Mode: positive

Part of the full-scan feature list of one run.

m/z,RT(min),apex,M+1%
438.390,13.79,1.4e1,-
112.083,13.79,4.1e0,-
138.978,13.80,1.3e1,-
149.952,13.80,3.0e0,-
114.019,13.82,1.1e1,-
452.436,13.82,1.0e1,-
113.516,13.82,5.1e0,-
110.020,13.83,3.3e1,-
284.914,13.83,2.2e1,-
144.984,13.83,1.0e1,-
101.965,13.83,4.1e0,-
101.071,13.83,2.0e1,-
101.015,13.83,9.1e0,-
146.984,13.83,5.1e0,-
795.527,13.84,9.1e0,-
124.959,13.84,8.1e0,-
102.505,13.84,4.1e0,-
407.336,13.84,3.0e0,-
223.993,13.85,3.4e1,-
263.901,13.85,5.1e0,-
155.961,13.85,4.1e0,-
165.989,13.86,2.5e1,-
149.024,13.86,6.4e0,-
101.508,13.87,1.4e1,-
102.131,13.87,8.9e0,-
804.572,13.87,5.1e0,-
270.099,13.87,3.0e0,-
284.918,13.88,2.8e1,-
101.075,13.88,1.6e1,-
715.203,13.88,4.1e0,-
112.521,13.89,3.7e1,-
241.890,13.89,3.5e1,-
145.955,13.89,2.4e1,-
156.994,13.89,1.2e1,-
356.842,13.89,5.1e0,-
223.986,13.90,3.2e1,-
128.948,13.90,1.0e1,-
158.010,13.90,3.0e0,-
187.979,13.91,9.1e0,-
538.518,13.91,8.1e0,-
125.963,13.91,8.1e0,-
115.966,13.92,2.8e1,-
158.969,13.92,2.4e1,-
111.821,13.92,4.1e0,-
138.974,13.93,1.6e1,-
466.443,13.93,5.4e0,-
408.373,13.93,4.1e0,-
112.516,13.94,3.2e1,-
113.965,13.94,2.1e1,-
128.955,13.94,7.1e0,-
165.992,13.94,1.9e1,-
113.517,13.95,7.1e0,-
399.301,13.96,5.1e0,-
100.011,13.97,2.1e1,-
101.009,13.97,1.1e1,-
619.430,13.97,8.1e0,-
109.517,13.97,4.1e0,-
145.960,13.98,3.0e1,-
125.970,13.98,1.2e1,-
144.985,13.99,1.4e1,-
246.877,13.99,9.1e0,-
639.190,13.99,7.5e0,-
113.969,14.00,2.6e1,-
124.960,14.00,8.3e0,-
112.519,14.00,3.4e1,-
165.987,14.01,1.8e1,-
244.880,14.02,1.4e1,-
250.868,14.03,4.1e0,-
614.494,14.04,1.4e1,-
281.054,14.04,1.0e1,-
138.977,14.05,1.4e1,-
185.989,14.05,7.1e0,-
517.049,14.05,6.1e0,-
487.116,14.05,2.3e1,-
142.997,14.05,1.7e1,-
618.971,14.05,4.1e0,-
463.140,14.06,2.2e1,45
113.966,14.06,1.6e1,-
429.100,14.07,2.5e1,-
519.058,14.07,1.1e1,-
487.370,14.07,8.1e0,-
102.133,14.08,9.1e0,-
223.995,14.09,2.6e1,-
100.013,14.09,2.4e1,-
158.961,14.09,1.9e1,-
149.050,14.09,8.1e0,-
480.460,14.09,6.1e0,-
160.982,14.09,6.1e0,-
102.509,14.10,4.1e0,-
141.989,14.11,3.0e1,-
297.087,14.11,2.9e1,-
145.956,14.11,2.7e1,-
114.013,14.11,7.4e0,-
531.395,14.11,7.1e0,-
517.034,14.11,4.1e0,-
149.947,14.12,6.1e0,-
142.994,14.13,2.1e1,-
429.086,14.13,1.7e1,-
284.916,14.14,2.6e1,-
505.260,14.14,1.8e1,-
